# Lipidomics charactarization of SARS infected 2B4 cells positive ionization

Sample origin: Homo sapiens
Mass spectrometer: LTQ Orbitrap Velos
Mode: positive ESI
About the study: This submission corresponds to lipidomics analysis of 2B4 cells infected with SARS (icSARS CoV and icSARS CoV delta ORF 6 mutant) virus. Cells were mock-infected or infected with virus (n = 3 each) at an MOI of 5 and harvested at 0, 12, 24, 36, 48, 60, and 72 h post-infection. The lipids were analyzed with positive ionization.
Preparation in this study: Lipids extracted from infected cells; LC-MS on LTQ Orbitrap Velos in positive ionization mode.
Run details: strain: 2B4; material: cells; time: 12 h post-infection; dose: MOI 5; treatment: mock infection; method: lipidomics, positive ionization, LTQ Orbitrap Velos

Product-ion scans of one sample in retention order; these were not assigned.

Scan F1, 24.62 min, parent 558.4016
(502.3088 43), (304.2807 51), (288.2890 51), (271.2787 44), (270.2775 117), (102.1270 999)

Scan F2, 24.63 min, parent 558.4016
(549.6635 181), (541.3657 501), (540.4224 999), (522.3546 338), (502.3037 672), (485.4346 329)
(469.2583 218), (417.3414 288), (304.2652 261), (299.2118 384), (298.1790 225), (288.3231 131)
(271.1792 334), (270.2937 248)

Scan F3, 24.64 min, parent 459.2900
(403.2283 999), (402.2244 298), (385.3046 148), (347.1642 86), (346.1623 53)

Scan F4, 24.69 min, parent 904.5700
(887.7307 999), (886.5712 438), (875.6016 86), (869.6274 57), (868.7757 57), (848.4937 101)
(844.7122 316), (844.0310 69), (842.9834 51), (708.4078 51), (648.4474 60), (644.4619 60)
(287.9661 94), (286.9396 555)

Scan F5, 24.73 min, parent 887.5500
(627.5217 156), (605.5422 75), (313.2714 81), (283.0168 454), (269.2235 47), (233.1526 56)
(185.0749 124), (184.0718 999)

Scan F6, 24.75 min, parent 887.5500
(869.5841 186), (627.5389 999), (626.5749 224), (625.5510 119), (282.9583 49)

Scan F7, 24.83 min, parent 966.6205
(931.5909 599), (897.5710 999), (875.5235 305), (859.4780 398), (841.5078 901), (837.4144 574)
(819.4497 612), (803.4160 461), (785.4562 494), (781.3141 460), (763.3735 285), (639.4901 231)
(545.2352 248), (259.0645 225)

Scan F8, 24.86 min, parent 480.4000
(463.3838 999), (462.3225 796), (424.3303 121), (339.2685 63), (326.3780 168), (298.1817 107)
(288.2665 60), (281.1808 71), (270.2369 68), (260.0981 136), (259.0968 120), (234.1005 84)
(233.1198 66), (226.1998 471)

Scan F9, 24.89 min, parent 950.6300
(933.6940 999), (932.6276 345), (915.6434 209), (894.6403 84), (890.7733 195), (877.4736 107)
(859.7204 135), (821.5352 380), (803.4343 182), (765.5110 132), (709.3180 107), (690.5087 207)
(476.3735 93), (475.3290 94)

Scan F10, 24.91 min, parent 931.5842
(931.5924 367), (911.6184 68), (834.8634 71), (485.1992 89), (446.8434 80), (328.6902 65)
(286.9880 999), (283.0173 246), (237.1097 144), (233.0542 73), (219.1725 859), (209.1163 80)
(190.8325 65), (184.0716 107)

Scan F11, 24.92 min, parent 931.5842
(913.6799 262), (895.5331 57), (875.5743 181), (833.9053 52), (819.5289 94), (713.4570 84)
(673.5490 107), (671.5110 999), (667.5431 47), (655.4670 79), (649.5100 137), (639.4767 532)
(286.9445 541), (283.0502 54)

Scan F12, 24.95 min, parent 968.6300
(933.6248 999), (899.6541 956), (877.4824 366), (861.5477 383), (843.5513 879), (839.5698 532)
(838.5053 284), (821.5685 668), (820.5404 283), (805.5758 358), (783.4148 608), (765.5057 346)
(594.2666 468), (546.3817 318)

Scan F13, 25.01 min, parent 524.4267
(524.4326 999), (507.4338 144), (506.4203 451), (342.2017 36), (281.2014 24), (270.2257 182)

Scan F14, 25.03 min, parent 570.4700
(570.4645 229), (311.2923 999), (215.0857 430)

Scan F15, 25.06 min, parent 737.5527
(720.4556 564), (719.5222 999), (707.4236 155), (701.4636 221), (681.4126 293), (639.4941 256)
(601.5466 541), (583.5685 203), (552.4946 415), (475.3239 698), (301.2539 194), (263.1600 474)
(245.2507 161), (184.0756 297)

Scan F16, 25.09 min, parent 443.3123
(413.2979 62), (387.2373 159), (359.2551 60), (298.3081 121), (288.2879 69), (271.2805 221)
(270.2770 999), (233.1519 107), (199.1315 278), (155.1056 49)

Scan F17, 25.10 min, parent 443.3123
(426.2915 51), (425.2878 337), (424.4926 50), (407.2633 40), (397.2415 58), (387.2075 999)
(386.2417 53), (373.1778 47), (359.2251 42), (331.2229 57), (288.2586 42), (271.2065 56)
(270.2070 244), (233.0797 50)

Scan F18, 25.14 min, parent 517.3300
(517.3344 48), (461.2690 343), (460.2652 85), (405.2062 999), (404.2032 535), (403.2015 76)
(349.1436 170), (348.1406 170), (347.1372 52)

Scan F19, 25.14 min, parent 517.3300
(461.2784 999), (460.3186 919), (459.3608 128), (405.2132 58), (404.2186 69)

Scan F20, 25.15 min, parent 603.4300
(585.4431 268), (547.3633 198), (529.4674 204), (528.5105 222), (347.2556 191), (346.2397 999)
(345.2562 618), (319.3094 206), (290.1916 189), (289.2608 224), (265.1932 569), (263.1774 174)
(239.1457 219), (163.0801 200)

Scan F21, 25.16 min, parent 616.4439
(607.6325 787), (599.3897 700), (598.2950 999), (581.4507 227), (580.4118 179), (573.4502 104)
(560.3483 292), (556.4437 103), (515.3877 250), (453.3565 117), (356.2733 83), (341.2896 220)
(329.3366 164), (328.3322 95)

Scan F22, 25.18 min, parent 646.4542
(637.4162 191), (629.3820 882), (628.4651 999), (627.5292 138), (611.3639 283), (610.2587 98)
(591.3358 117), (590.3660 668), (548.4304 95), (503.3125 632), (437.3830 100), (424.2598 116)
(405.2566 104), (132.0675 894)

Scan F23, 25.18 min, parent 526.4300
(526.4338 999), (508.4233 145), (507.4206 650), (343.2284 29), (282.1761 49), (281.1727 43)
(272.2838 33), (271.2805 350), (270.2772 306), (196.1398 106), (195.1366 159)

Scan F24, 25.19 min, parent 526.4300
(508.4943 242), (507.5100 999), (271.2975 210), (270.3052 166)

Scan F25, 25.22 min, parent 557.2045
(540.0892 999), (501.2800 53), (339.9631 93), (298.1169 41), (297.1063 155), (270.2325 42)
(183.0880 118)

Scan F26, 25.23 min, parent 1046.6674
(1031.6384 319), (1029.5269 813), (1028.6962 999), (1011.6600 502), (1010.6010 243), (1002.5536 145)
(984.5693 152), (957.4302 148), (947.5723 205), (822.4803 155), (820.6293 144), (764.4598 171)
(733.2654 145), (647.5444 202)

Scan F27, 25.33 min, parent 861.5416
(220.1762 57), (219.1731 122), (185.0744 105), (184.0718 999), (133.0847 145), (97.1012 46)

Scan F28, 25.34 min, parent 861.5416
(844.6249 999), (843.5677 501), (825.6024 91), (801.6572 183), (800.8755 47), (774.5286 43)
(676.5730 139), (601.5307 623)

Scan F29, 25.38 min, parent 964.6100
(947.7039 635), (946.6503 672), (929.6581 552), (891.4951 557), (873.5809 343), (835.5718 830)
(817.5795 478), (779.4319 999), (761.4699 499), (747.3615 127), (723.3536 494), (705.3704 256)
(489.3822 189), (259.1632 170)

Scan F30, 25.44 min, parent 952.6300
(917.6021 131), (879.6351 128), (861.5519 85), (823.4680 999), (822.5107 330), (805.4888 217)
(804.4979 67), (767.3940 569), (766.4508 284), (765.5074 60), (749.4046 98), (748.4893 64)
(711.3854 147), (710.3815 89)

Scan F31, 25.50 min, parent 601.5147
(601.5093 999), (583.4092 100), (545.3583 132), (527.5574 111), (345.2339 634), (339.2548 128)
(319.2401 83), (314.2148 134), (313.2426 690), (289.2141 145), (271.1891 146), (265.1780 86)
(239.1575 152), (163.0989 87)

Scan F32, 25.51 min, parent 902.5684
(902.5740 999), (885.6168 149), (884.6907 667), (866.6248 90), (846.5687 166), (843.7739 55)
(842.4066 48), (824.6031 45), (814.9633 47), (717.7269 71), (660.5129 93), (642.7308 56)
(616.3429 47), (603.7213 56)

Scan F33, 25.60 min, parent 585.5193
(567.4323 107), (529.3560 124), (353.2941 75), (299.2579 165), (298.1612 885), (297.1454 999)
(287.2303 127), (281.2357 160), (271.2188 97), (269.2018 677), (241.1220 82), (225.2395 65)
(203.1581 175), (171.0717 63)

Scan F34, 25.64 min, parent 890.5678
(873.5131 286), (872.5902 999), (861.6063 176), (855.4972 175), (854.6840 142), (834.6144 450)
(705.4779 200), (631.5444 182), (630.6707 124), (609.5795 222), (548.6104 115), (506.2512 235)
(505.2164 233), (286.8951 405)

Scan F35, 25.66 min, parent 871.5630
(860.8116 68), (611.5406 155), (589.4982 66), (559.6223 65), (478.0571 70), (475.3128 128)
(447.3230 87), (419.2535 294), (307.1508 63), (283.0165 999), (278.9123 63), (261.0361 79)
(233.1517 152), (184.0719 411)

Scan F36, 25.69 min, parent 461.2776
(443.2606 212), (405.1783 999), (387.2036 251)

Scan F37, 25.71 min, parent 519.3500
(519.3494 228), (463.2850 495), (462.2810 399), (445.2742 543), (444.2708 473), (407.2222 305)
(406.2191 346), (405.2161 79), (389.2118 790), (388.2086 999), (387.2052 317), (333.1498 120)
(332.1467 213), (331.1433 100)

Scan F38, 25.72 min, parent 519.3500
(500.3235 83), (463.2042 187), (462.2944 999), (461.4197 164), (444.3286 138), (406.2574 46)

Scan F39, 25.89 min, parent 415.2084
(397.2911 81), (359.1947 41), (295.1119 278), (279.1010 41), (277.0882 78), (133.0367 51)
(126.9992 77), (119.0506 999)

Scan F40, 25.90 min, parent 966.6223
(948.6671 62), (931.7365 82), (893.6428 194), (881.6753 64), (875.6689 200), (837.4785 825)
(819.4860 576), (781.4069 999), (763.4740 250), (725.3551 383), (599.4061 44)

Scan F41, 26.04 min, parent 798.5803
(780.5638 194), (613.5322 410), (599.5400 999), (460.2811 112), (459.3445 105)

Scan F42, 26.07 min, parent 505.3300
(469.2557 102), (449.2598 999), (448.2616 310), (393.1956 55)

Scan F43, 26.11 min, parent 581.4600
(581.4564 235), (563.4452 58), (281.1361 54), (271.2804 543), (270.2771 999), (237.1103 57)
(141.0535 45)

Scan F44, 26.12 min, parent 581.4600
(563.4546 234), (562.4785 150), (525.3165 69), (371.0178 136), (337.1779 70), (271.2651 465)
(270.2590 999)

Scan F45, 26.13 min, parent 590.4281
(573.4020 999), (572.4562 130), (544.4567 45), (534.3467 45), (530.3873 50), (476.2932 215)
(475.3196 44), (420.2261 52), (314.3256 64), (303.1508 190)

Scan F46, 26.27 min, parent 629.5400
(343.2574 522), (342.2580 999), (341.2722 599), (270.1705 61), (269.1450 50)

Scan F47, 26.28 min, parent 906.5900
(889.5251 745), (888.5540 999), (878.3787 107), (877.5044 89), (874.5910 175), (871.4996 98)
(847.6501 83), (833.3393 150), (777.4302 345), (759.5336 112), (746.5816 94), (650.5504 100)
(646.5510 184), (645.4926 111)

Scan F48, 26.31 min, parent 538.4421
(538.4491 999), (521.4480 213), (520.4548 592), (356.2126 35), (295.1367 42), (288.2545 27)
(270.2381 147)

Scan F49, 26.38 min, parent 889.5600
(871.5751 75), (629.5231 999), (628.5295 291), (627.5150 187), (343.3153 41)

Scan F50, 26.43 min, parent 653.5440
(653.5531 999), (635.5017 154), (597.4690 177), (369.2536 607), (367.2822 555), (341.2651 683)
(313.1998 149), (267.2071 201), (213.1168 170), (201.1040 187), (199.0757 142), (185.0707 159)
(171.0457 163), (157.0114 141)

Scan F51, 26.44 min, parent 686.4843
(669.4883 583), (613.4269 49), (459.2811 286), (403.2188 154), (347.1519 46), (228.8140 51)
(228.1277 999), (193.1121 72), (175.0891 88)

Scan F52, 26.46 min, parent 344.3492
(344.3484 999), (327.3089 18), (326.2751 48), (298.2515 140), (288.2689 241), (283.3229 12)
(270.2430 31)

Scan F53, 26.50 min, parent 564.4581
(564.4606 999), (547.4877 19), (546.4540 171), (321.1556 76), (270.2296 348)

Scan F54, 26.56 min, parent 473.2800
(473.2818 60), (435.2780 61), (427.3144 128), (417.2153 999), (373.2680 49), (361.1535 513)
(305.0912 90), (211.0500 43), (185.1520 43)

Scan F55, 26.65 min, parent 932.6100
(915.4930 247), (914.5992 999), (904.5190 116), (903.3843 215), (897.6956 121), (876.5742 224)
(859.5688 200), (803.6072 506), (785.5564 357), (747.4771 436), (729.4093 160), (691.4410 236)
(627.6069 166), (286.9936 726)

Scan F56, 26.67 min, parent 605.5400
(605.5487 999), (587.4200 99), (549.4061 68), (531.5197 71), (530.5527 34), (321.2373 85)
(320.2431 70), (319.2238 54), (267.2269 124), (266.1877 71), (265.2246 265), (264.2183 58)
(263.1990 54), (247.1933 54)

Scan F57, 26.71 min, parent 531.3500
(513.3465 45), (475.2533 72), (457.2835 813), (419.2284 116), (419.1908 168), (418.2190 134)
(401.2208 999), (363.1630 73), (362.1571 74), (345.1588 302), (325.1542 174), (269.0919 121)
(213.0296 61), (119.0848 77)

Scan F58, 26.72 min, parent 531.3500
(514.0971 45), (513.3525 999), (475.2953 195), (474.3132 141), (457.3176 83)

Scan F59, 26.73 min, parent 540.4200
(523.4234 171), (522.4294 622), (521.5067 213), (494.4449 51), (484.3801 999), (466.3578 112)
(358.2031 101), (345.2790 48), (344.2703 83), (316.2752 64), (288.2555 139), (281.1316 111)
(271.2209 112), (270.2454 575)

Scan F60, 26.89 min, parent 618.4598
(601.4011 642), (600.3865 999), (583.4663 178), (582.5923 75), (562.3802 111), (545.4160 173)
(544.5156 70), (531.3439 762), (363.1699 73), (343.3003 115), (342.2452 169), (341.2760 100)
(279.2570 87), (265.1937 75)

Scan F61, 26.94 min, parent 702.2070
(685.4928 636), (684.5277 877), (683.6198 322), (666.9903 999), (646.3132 289), (445.1399 848)
(429.0286 666), (371.0522 524), (364.2402 672), (297.1274 201), (287.2527 192), (286.2288 203)
(223.1017 182), (184.0113 376)

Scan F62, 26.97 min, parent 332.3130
(315.1507 102), (314.2351 549), (313.2668 101), (297.2724 52), (284.2551 613), (276.2016 62)
(275.1527 46), (270.3402 43), (122.0458 999), (74.1026 71)

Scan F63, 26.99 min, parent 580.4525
(562.4769 281), (337.2004 94), (270.2719 999)

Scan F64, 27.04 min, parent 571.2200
(562.8958 77), (554.0785 999), (552.5956 58), (515.3391 177), (514.3600 41), (339.9522 92)
(311.2616 127), (215.0739 58), (197.1380 157)

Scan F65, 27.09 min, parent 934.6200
(917.7183 52), (916.6188 307), (899.5766 40), (878.5471 64), (692.4274 59), (676.6083 47)
(675.4374 53), (674.5305 999), (673.6226 162), (659.4088 50), (652.6555 90), (286.7590 49)
(283.0202 134)

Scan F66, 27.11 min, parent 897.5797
(679.4488 45), (639.4197 118), (637.5283 78), (259.1180 999), (203.0345 89)

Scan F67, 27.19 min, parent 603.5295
(603.5255 994), (585.3942 68), (547.4297 63), (529.4963 119), (341.2950 999), (339.2900 58)
(321.2221 87), (319.2162 218), (313.2352 69), (267.2003 93), (265.1997 310), (263.1983 160)
(247.2675 61), (245.1631 86)

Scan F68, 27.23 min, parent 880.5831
(863.5038 323), (862.4631 999), (845.5999 107), (844.6039 147), (824.5477 145), (794.5818 124)
(793.4745 491), (695.5013 105), (651.5851 110), (621.5328 350), (599.5089 99), (570.2975 401)
(283.0051 98), (184.0136 236)

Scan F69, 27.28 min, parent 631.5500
(575.4391 120), (556.5535 210), (347.2509 215), (346.2452 999), (345.2563 674), (342.2950 185)
(341.2946 165), (290.2184 257), (289.1985 229), (272.1926 164), (271.2003 153), (268.2310 202)
(267.2257 206), (163.0892 171)

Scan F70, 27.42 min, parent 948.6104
(931.6978 249), (930.6954 285), (913.6017 329), (875.5968 327), (857.5740 156), (819.5173 999)
(801.4920 290), (763.4637 202), (745.1393 44), (688.5737 55), (653.5328 78), (629.5229 67)
(545.2567 74), (527.3284 62)

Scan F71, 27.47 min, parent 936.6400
(901.6493 198), (863.4066 94), (845.5499 116), (807.5089 298), (806.5795 127), (789.5050 159)
(751.4213 999), (750.4677 591), (749.5045 106), (733.4493 260), (732.4423 132), (695.3253 256)
(694.3620 187), (676.5257 374)

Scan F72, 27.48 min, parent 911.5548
(669.5704 55), (651.5745 999), (629.5959 229), (282.9876 440)

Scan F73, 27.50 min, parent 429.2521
(411.3040 76), (374.1424 43), (373.1660 999), (340.9829 94)

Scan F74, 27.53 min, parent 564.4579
(547.4220 43), (546.4728 513), (382.2553 46), (321.1864 291), (270.2590 999)

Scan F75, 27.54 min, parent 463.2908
(463.2907 999), (445.2804 15), (433.2809 26), (427.3146 274), (409.3035 12), (363.2030 256)
(327.2271 16)

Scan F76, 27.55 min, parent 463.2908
(463.2920 916), (445.3063 159), (433.2946 87), (427.3134 999), (407.2430 125), (363.7707 42)
(363.1657 678)

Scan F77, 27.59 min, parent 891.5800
(874.5701 194), (873.5844 495), (862.7596 161), (855.7870 123), (831.6987 161), (706.6431 115)
(631.5933 999), (630.5937 317), (629.6584 178), (607.3965 73), (584.4041 64), (539.3073 104)
(507.3180 84), (505.2670 98)

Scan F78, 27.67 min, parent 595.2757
(578.2548 999), (577.6179 126), (576.6037 41), (539.3218 44), (321.9975 254), (239.1819 342)

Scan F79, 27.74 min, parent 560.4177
(543.3634 647), (542.4520 971), (525.3627 111), (524.4882 121), (522.3582 111), (504.3881 999)
(501.3490 94), (500.3853 213), (473.2420 80), (417.2011 162), (316.3545 226), (304.2477 133)
(251.1922 80), (239.1949 91)

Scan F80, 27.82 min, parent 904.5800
(904.5767 573), (887.6784 454), (886.6734 999), (876.7375 127), (869.8072 126), (850.6027 184)
(845.5687 183), (844.6762 204), (746.5414 121), (698.4088 165), (647.5925 167), (628.9916 134)
(421.2138 148), (184.1862 193)

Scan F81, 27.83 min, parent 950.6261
(821.3423 143), (803.4877 98), (765.3749 999), (747.4153 181), (709.3023 764), (691.3602 75)
(653.2789 218), (597.2579 45)

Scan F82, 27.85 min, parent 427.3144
(427.3147 999), (409.3035 139), (397.2957 93), (371.2079 71), (345.2088 32), (327.1976 644)

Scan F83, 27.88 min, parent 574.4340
(574.4288 750), (557.4545 291), (556.4229 999), (539.4280 164), (538.4754 120), (518.3033 728)
(517.4210 125), (500.4189 113), (427.4065 111), (375.2402 193), (328.2133 114), (319.1292 615)
(298.2479 209), (288.2644 118)

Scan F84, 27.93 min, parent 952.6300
(823.5496 161), (822.5699 58), (805.5534 99), (767.4091 999), (766.4221 468), (765.3610 95)
(749.4404 171), (748.4372 85), (711.3630 708), (710.3616 494), (709.4695 120), (692.5272 83)
(655.2725 145), (654.2979 158)

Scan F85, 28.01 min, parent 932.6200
(932.6179 630), (915.6250 467), (914.6868 522), (897.5876 999), (876.5846 124), (859.5743 332)
(858.6517 109), (841.5169 271), (803.6003 257), (785.5516 176), (747.4937 177), (288.0531 103)
(286.9321 360), (259.1495 222)

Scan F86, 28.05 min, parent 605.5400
(588.4096 65), (587.4239 159), (549.3801 164), (531.5071 211), (342.2943 111), (341.3008 85)
(321.2376 250), (293.2329 117), (267.2155 388), (266.2370 106), (265.2078 999), (249.1927 86)
(247.1969 212), (135.0457 84)

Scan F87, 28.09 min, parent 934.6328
(899.6019 92), (861.5692 57), (843.6595 56), (805.3882 271), (787.4914 102), (749.3506 999)
(731.4160 240), (693.3333 250), (527.2960 59)

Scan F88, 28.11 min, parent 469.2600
(469.2569 612), (433.2807 999), (399.1794 411), (397.3042 282), (363.2028 320), (351.2030 45)
(327.2263 52)

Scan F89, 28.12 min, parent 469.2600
(451.3252 130), (434.2343 42), (433.2706 999), (413.2248 150), (399.1735 860), (316.3765 56)
(298.3000 49)

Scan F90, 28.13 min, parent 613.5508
(596.2963 229), (595.3929 415), (557.3941 508), (381.2980 135), (343.2971 111), (327.2460 866)
(309.2446 262), (287.1945 273), (271.2052 172), (269.1607 999), (253.2912 137), (203.1192 355)
(199.1097 115), (171.0055 101)

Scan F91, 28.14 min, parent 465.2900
(465.2887 999), (447.2770 13), (435.2780 28), (429.3208 16), (427.3144 144), (365.2001 249)
(364.2067 14)
